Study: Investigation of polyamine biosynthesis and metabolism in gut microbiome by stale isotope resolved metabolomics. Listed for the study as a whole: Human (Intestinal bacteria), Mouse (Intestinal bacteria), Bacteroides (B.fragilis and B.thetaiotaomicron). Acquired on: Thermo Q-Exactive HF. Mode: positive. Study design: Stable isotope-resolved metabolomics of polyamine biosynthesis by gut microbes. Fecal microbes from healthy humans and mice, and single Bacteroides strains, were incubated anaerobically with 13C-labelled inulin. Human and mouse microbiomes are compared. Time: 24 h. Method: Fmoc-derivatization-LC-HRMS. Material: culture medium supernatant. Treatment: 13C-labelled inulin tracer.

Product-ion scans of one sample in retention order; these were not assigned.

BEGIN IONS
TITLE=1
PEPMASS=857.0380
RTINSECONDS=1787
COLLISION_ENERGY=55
75.3324 69
112.7519 79
204.3262 83
302.8578 100
535.2117 90
571.2986 81
END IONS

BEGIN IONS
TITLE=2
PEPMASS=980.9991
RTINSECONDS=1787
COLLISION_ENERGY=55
406.0044 84
440.9735 75
447.2521 83
653.0244 79
733.9631 100
763.9341 86
776.8596 84
878.7177 90
END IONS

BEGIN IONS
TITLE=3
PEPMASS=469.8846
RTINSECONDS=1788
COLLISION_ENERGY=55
76.0000 63
110.9422 75
191.7885 100
242.2975 70
293.3294 79
384.0000 74
END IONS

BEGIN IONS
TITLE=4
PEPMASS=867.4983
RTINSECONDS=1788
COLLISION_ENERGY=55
67.1150 60
86.7573 61
165.1778 64
220.2945 62
349.4460 64
453.5664 87
589.7842 71
845.1584 100
END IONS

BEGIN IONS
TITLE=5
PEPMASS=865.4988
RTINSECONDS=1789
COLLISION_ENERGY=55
147.0969 72
183.1456 100
242.9386 76
272.2187 95
273.0551 89
321.3778 99
597.4404 94
END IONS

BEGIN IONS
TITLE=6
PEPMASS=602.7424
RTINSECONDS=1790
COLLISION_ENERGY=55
104.9478 84
145.0502 90
244.1132 98
251.8502 83
346.2961 87
508.5461 99
517.5627 100
END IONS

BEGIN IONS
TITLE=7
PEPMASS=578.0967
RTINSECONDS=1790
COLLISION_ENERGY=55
58.5462 96
59.8041 84
81.5977 82
89.4598 80
193.9848 100
224.0834 92
249.0075 93
381.5546 100
END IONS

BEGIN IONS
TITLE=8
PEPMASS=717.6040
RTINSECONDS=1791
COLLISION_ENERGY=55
53.6581 70
60.8147 67
72.4550 66
104.9624 70
109.2174 83
236.6949 88
489.4365 100
669.1127 95
END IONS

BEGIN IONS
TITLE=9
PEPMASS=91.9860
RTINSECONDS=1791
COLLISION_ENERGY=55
89.7242 100
END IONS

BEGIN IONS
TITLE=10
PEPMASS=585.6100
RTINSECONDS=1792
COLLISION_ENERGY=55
68.9236 74
100.8604 96
112.0997 87
300.1405 100
END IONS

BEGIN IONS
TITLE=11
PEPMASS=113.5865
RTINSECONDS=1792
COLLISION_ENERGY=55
77.3271 100
97.4469 100
END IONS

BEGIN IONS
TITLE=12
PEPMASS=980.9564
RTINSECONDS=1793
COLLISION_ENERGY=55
69.3394 86
71.5700 82
73.3089 76
102.4552 83
105.3255 90
107.5822 100
134.7092 98
484.3645 99
END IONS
